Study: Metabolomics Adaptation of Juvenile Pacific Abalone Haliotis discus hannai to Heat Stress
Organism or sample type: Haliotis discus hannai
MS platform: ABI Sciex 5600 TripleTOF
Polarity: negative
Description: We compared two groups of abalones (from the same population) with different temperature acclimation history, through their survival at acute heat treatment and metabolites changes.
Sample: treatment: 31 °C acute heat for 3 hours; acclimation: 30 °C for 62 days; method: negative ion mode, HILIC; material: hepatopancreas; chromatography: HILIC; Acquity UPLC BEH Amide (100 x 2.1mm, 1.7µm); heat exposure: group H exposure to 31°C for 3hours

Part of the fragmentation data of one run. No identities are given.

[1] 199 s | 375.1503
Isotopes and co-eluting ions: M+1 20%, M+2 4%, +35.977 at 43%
255.0843  100
241.0726  13
217.0056  11
212.0780  21
184.0872  4
173.0170  3
59.0139  6
41.9989  4

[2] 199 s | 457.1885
337.0775  31
256.1043  16
255.0843  47
217.0015  100
208.0310  31
192.9624  16
124.9701  16
122.9767  47
80.9180  78
61.9891  47

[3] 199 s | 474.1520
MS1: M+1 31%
430.1521  3
255.0888  3
122.9751  100
98.0247  7
94.9821  7
80.9636  3
79.9551  14
78.9156  3
76.0226  3
61.9891  3

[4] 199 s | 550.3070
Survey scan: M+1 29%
514.3212  16
491.2162  25
325.2020  85
311.1800  16
293.1732  100
281.2091  16
242.0751  16
152.9924  25
122.9798  16
61.9891  16

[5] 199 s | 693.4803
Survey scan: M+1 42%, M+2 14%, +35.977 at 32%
675.2700  50
661.2836  50
657.2496  50
643.2241  50
613.3172  50
599.2309  50
550.2595  100
325.2020  50
293.1732  50
101.0304  50

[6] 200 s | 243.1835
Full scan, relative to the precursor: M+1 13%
199.1905  100
198.0675  67
182.1571  100
130.0847  67
129.1041  67
82.0674  67
66.0317  33
61.9924  67
59.0139  67
41.9999  67

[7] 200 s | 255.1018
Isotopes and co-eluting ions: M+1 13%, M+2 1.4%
240.0635  63
212.0924  6
197.0621  23
184.0854  6
164.0331  3
138.0207  3
120.0474  3
61.9902  12
59.0150  3
41.9999  100

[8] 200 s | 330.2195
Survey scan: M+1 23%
256.2012  67
255.0845  67
240.0635  100
229.0512  67
212.0617  33
199.0695  33
169.0930  33
130.0912  33
61.9869  67
59.0139  33

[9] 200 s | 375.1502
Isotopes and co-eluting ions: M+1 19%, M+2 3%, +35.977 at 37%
255.0867  100
241.0749  16
217.0037  12
212.0822  27
173.0170  4
59.0150  4
41.9981  4

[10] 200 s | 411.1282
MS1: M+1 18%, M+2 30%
375.1267  12
257.1198  2
255.0845  100
241.0771  7
212.0842  4
130.0495  2
122.9736  2
61.9880  3
59.0129  2

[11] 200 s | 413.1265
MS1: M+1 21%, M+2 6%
375.1295  12
258.2567  6
257.1040  6
256.0932  6
255.0912  100
241.0814  9
212.0842  6
122.9783  9
61.9880  84
59.0129  6

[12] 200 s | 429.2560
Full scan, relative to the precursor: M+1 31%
411.2165  40
399.2139  80
369.2437  100
351.2357  60
333.2186  60
255.0957  40
115.0547  40
101.0248  20
97.0255  20
59.0193  20

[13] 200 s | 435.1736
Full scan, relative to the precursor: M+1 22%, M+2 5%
255.0890  100

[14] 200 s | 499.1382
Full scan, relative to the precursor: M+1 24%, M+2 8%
439.3264  8
439.0378  3
421.3000  5
419.1999  3
341.1016  3
302.2245  3
122.9752  100
94.9794  8
79.9589  8
61.9880  8

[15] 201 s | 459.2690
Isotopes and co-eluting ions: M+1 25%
397.2088  80
380.1872  100
348.1610  40
304.1699  40
212.0679  20
194.0925  20
185.0533  40
153.0308  20
122.9736  20
110.0236  20

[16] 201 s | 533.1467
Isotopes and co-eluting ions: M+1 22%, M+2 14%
387.0573  23
374.9988  23
353.0527  12
336.1855  12
256.0932  12
255.0845  35
217.0058  23
185.0419  12
156.9901  12
80.9143  100

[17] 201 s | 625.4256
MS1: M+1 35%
621.2642  33
581.3442  100
559.2395  33
219.0393  29
184.9960  29
157.0482  29
134.0527  29
127.0398  29
122.9845  29
118.0496  29

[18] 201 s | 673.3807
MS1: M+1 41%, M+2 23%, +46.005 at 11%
637.3110  33
625.4008  67
613.0218  33
612.9139  33
581.3646  33
506.0844  33
493.0121  33
415.1499  33
397.1192  33
275.1994  100

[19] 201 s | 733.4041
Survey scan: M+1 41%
673.3290  28
553.0157  9
415.1528  47
397.1248  100
287.0863  19
275.2087  19
179.0448  9
122.9814  9
119.0395  9
59.0118  9

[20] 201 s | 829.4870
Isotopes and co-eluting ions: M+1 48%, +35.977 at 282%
786.3532  8
785.4117  100
767.4540  8
766.4266  8
755.4059  34
673.3362  8
415.1470  17
397.1332  17
275.1877  8
61.9880  7

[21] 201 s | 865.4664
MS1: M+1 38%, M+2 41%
829.4365  39
785.4196  100
755.4329  10
745.2128  10
432.0635  8
312.9776  8
213.1108  8
146.9573  8
116.9725  8
61.9869  8

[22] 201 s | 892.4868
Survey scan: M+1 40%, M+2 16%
865.4099  40
832.4382  20
829.4446  40
785.4274  100
755.3904  40
750.9244  20
740.8688  20
199.1012  17
198.0279  17
146.9641  17

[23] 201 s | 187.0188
169.1077  50
145.0115  43
140.9902  43
125.1022  43
100.0456  43
97.0159  43
82.9956  43
70.9955  43
59.0129  100
45.0006  43

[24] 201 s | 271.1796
175.0155  33
154.9596  33
149.0088  33
122.9674  33
111.0327  33
78.9181  67
61.9924  33
59.0150  29
58.0292  29
45.0016  100

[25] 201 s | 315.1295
255.2283  100
215.1488  7
214.9839  7
210.0366  7
131.0869  7
122.9752  20
61.9858  7
59.0161  7
58.0324  6
41.9990  6

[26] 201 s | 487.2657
451.3489  33
443.2026  100
427.2022  33
129.0610  33
128.0365  33
122.9737  67
101.0009  29
80.9143  29
79.9590  29
61.9880  33

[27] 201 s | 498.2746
424.2128  31
418.1908  31
388.1808  31
386.1649  31
358.1674  62
356.1570  100
326.1483  31
301.2238  31
230.0690  31
199.1370  47

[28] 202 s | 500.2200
418.2051  67
386.1677  100
356.1543  67
255.0846  33
210.9194  33
199.1430  33
196.0416  33
187.0969  33
123.9762  33
122.9783  67

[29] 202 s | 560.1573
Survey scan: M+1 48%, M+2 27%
524.2972  100
418.1362  100
417.9063  100
335.9615  100
184.0073  100
122.9815  100
119.9490  100
118.9644  86
86.0002  86
61.9880  100

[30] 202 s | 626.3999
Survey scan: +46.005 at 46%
624.4210  50
588.3079  100
464.3054  100
174.0279  50
123.9089  43
122.9737  43
92.9294  43
80.9725  43
78.9156  43
61.9891  43

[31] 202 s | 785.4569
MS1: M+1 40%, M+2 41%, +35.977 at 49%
785.4672  100
741.3282  50
626.3433  50
409.0196  43
371.1961  50
307.9388  43
299.0594  43
294.9085  43
166.0171  43
157.0466  43

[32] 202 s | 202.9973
159.0394  6
98.9564  6
95.0247  5
85.0359  5
69.0365  5
66.0043  5
59.0161  100
55.0246  5
45.0025  6
42.0008  6

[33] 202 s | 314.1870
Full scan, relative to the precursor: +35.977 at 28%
209.0398  67
173.0116  33
166.0841  33
130.0848  67
122.9737  100
88.0439  33
87.0591  33
61.9825  33
59.0118  33
41.9972  33

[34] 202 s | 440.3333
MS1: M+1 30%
178.0646  43
170.0740  43
129.0020  43
124.0153  43
122.9783  50
120.0198  43
101.0672  43
83.0481  43
79.9539  43
61.9869  100

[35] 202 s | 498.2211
440.3080  50
424.2157  50
418.1908  50
386.1649  100
358.1807  50
356.1490  75
199.1330  75
196.0337  50
122.9815  50
61.9880  25

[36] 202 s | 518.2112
474.1468  33
455.2984  33
424.2099  33
375.1514  33
356.1357  33
338.0693  33
199.1350  33
122.9721  100
79.9615  33
61.9913  67

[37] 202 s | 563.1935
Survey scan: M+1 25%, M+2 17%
473.1926  33
459.0845  33
404.9570  33
382.9764  33
316.9532  33
254.0666  29
200.9019  29
122.9752  100
61.9880  33
45.9931  29

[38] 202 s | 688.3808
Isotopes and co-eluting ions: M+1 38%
563.1881  50
526.3006  100
524.6674  50
448.0291  50
329.2493  100
271.1349  50
236.0222  50
146.9676  50
124.0044  50
122.9768  100

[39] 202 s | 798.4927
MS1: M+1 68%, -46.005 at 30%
762.3901  50
738.2551  50
688.3410  100
653.1531  50
311.1704  43
267.1143  43
199.0478  43
198.0518  43
119.9428  50
45.9950  43

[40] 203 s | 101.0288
84.9543  100

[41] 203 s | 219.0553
219.0540  33
203.1431  33
139.0016  33
131.0274  33
116.9285  33
111.0609  33
106.9790  67
81.0421  67
61.0193  67
59.0161  100

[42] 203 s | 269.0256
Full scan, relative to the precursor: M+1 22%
137.0370  67
136.0304  51
135.0308  100
126.9021  17
122.9831  34
117.0699  51
115.0352  17
94.9768  17
79.9590  34
61.9858  17

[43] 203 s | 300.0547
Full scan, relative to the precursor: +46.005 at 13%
224.0343  33
199.0042  33
173.0079  33
138.9701  67
130.0832  33
106.9805  67
96.9591  33
78.9182  33
61.9880  100
60.0157  33

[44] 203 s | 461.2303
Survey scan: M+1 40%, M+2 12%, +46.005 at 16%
443.1672  25
431.1938  100
337.1734  25
148.0395  25
122.9722  50
115.0488  50
94.9795  21
80.9156  21
61.9869  21
59.0161  100

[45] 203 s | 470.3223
461.3004  50
431.1588  50
398.1479  50
390.1270  100
267.0570  50
200.1398  100
135.0259  50
120.0152  50
59.0151  43
41.9963  43

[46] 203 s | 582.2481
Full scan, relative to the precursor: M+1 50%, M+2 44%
502.2163  67
472.2089  67
428.1672  100
422.9866  33
398.1620  67
396.1707  100
282.1033  33
151.0244  33
128.0334  33
61.9902  33

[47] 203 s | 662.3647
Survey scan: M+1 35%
500.2782  100
472.1784  12
335.1225  12
303.2297  68
269.0610  12
268.0431  12
196.0378  36
152.0035  12
151.0210  12
121.9986  12

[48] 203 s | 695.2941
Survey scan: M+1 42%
677.2370  75
662.3366  100
635.2201  50
502.9945  25
500.2751  50
476.9173  25
426.9758  25
303.2346  25
268.0546  25
72.9975  21

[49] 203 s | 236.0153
151.0261  100
124.0107  67
122.9799  33
98.0220  67
88.0018  29
87.0040  29
80.9649  29
79.9565  33
61.9836  33
59.0140  67

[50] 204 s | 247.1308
173.0874  33
111.0802  100
96.9578  29
94.9863  29
89.0410  29
80.9649  29
70.0043  29
65.9952  29
61.9902  29
59.0097  33

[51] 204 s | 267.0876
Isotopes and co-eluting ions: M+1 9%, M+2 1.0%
135.0324  100
108.0223  2
92.0254  3

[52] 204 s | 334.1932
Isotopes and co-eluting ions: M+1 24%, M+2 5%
267.0708  3
135.0308  100
108.0193  2
92.0254  7

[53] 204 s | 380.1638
127.0288  43
122.9753  100
113.0319  50
96.0108  43
89.9357  43
80.9675  43
79.9577  50
66.0089  43
61.9902  43
41.9981  43

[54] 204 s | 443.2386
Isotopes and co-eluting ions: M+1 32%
443.2382  67
314.1648  67
312.1629  67
240.1334  67
124.0107  33
122.9722  100
115.0398  33
80.9169  33
61.9936  33
59.0151  67

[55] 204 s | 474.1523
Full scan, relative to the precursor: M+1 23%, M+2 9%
432.2830  33
206.0214  100
152.0017  33
139.9859  33
137.9895  29
135.0340  29
122.9753  100
96.9605  100
79.9552  29
61.9891  67

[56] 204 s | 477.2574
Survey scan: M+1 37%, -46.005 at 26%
474.2816  50
474.1286  100
459.2202  100
447.1611  100
275.1064  100
122.9768  43
111.0461  43
96.9591  43
86.0354  43
59.0172  43

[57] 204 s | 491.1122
349.0692  100
267.0869  100
222.9901  50
125.1636  43
124.0921  43
123.9700  43
122.9862  50
114.0561  43
78.9581  43
59.0129  100

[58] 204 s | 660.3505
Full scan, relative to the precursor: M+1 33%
570.2908  13
558.2799  6
540.2616  6
498.2592  100
455.2177  6
301.2117  32
268.0523  25
196.0358  19
152.9979  6
122.9722  6

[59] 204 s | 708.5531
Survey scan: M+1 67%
660.3128  100
649.4343  45
607.4297  30
589.3994  15
574.2139  15
557.1317  15
498.2717  30
301.2191  15
267.0639  15
151.0278  15

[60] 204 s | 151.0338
108.0207  100
80.0256  22
65.9986  8
59.0172  3
41.9990  54
